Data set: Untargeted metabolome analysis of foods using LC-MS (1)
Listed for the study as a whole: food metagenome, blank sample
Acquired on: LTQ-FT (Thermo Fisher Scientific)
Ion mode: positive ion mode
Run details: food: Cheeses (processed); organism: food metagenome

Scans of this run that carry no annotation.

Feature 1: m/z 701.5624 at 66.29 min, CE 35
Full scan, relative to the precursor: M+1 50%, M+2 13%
strong (>30%): 364.348 683.089
medium (5-30%): 337.238 338.299 679.254 267.311 653.637 568.283
weak (<5%): 684.685 376.261 683.817 535.682 587.887 396.951 471.341 553.192 665.482 510.811

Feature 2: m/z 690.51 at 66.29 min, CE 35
strong (>30%): 549.411
medium (5-30%): 590.573 624.924 646.884 453.702 671.821 656.493 550.072 673.968 545.476 516.534 658.535 592.878 629.677
weak (<5%): 636.315 558.228 626.163 504.529 654.878 239.294 288.241 562.355

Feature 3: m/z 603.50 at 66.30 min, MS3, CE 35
strong (>30%): 265.208 247.253 321.264
medium (5-30%): 377.743 204.897 173.337 401.548

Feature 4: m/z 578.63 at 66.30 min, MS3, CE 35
strong (>30%): 248.070 239.361 175.502 504.790 266.470 265.512
medium (5-30%): 258.240 407.084 458.425 165.220

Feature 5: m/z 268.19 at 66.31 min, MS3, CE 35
strong (>30%): 212.155
medium (5-30%): 252.141

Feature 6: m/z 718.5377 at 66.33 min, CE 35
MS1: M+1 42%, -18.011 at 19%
strong (>30%): 577.601 578.542

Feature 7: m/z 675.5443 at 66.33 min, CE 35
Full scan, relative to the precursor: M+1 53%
strong (>30%): 657.624 666.997 603.105 656.995 497.583 642.470 590.991 595.623 636.888 611.219
medium (5-30%): 556.465 409.040 626.320 643.679 434.689 428.853 629.121

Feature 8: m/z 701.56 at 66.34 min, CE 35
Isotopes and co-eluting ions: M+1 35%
strong (>30%): 364.361 365.379
medium (5-30%): 683.647 405.863 338.362 580.824 595.191 663.167
weak (<5%): 684.625 654.939 403.048 391.009 520.821 664.978 531.118

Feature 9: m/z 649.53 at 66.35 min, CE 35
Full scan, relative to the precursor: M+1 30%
strong (>30%): 184.125 630.951 633.331 591.564
medium (5-30%): 515.293 317.063 496.372 551.628 588.240 576.572 608.625 600.163 435.237 534.944 546.859 466.511 631.683 561.146 613.198
weak (<5%): 518.369 521.113 589.132

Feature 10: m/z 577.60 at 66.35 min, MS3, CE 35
strong (>30%): 265.331
medium (5-30%): 351.489

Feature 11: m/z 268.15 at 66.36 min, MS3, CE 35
strong (>30%): 212.111
medium (5-30%): 252.196

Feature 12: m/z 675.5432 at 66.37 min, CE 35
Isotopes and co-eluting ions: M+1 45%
strong (>30%): 657.714
medium (5-30%): 578.361 656.979 615.218 346.136 534.346 553.465 227.864 459.233 550.979 525.287 455.351 653.174 381.296 617.834 577.210
weak (<5%): 401.343 597.456 605.760
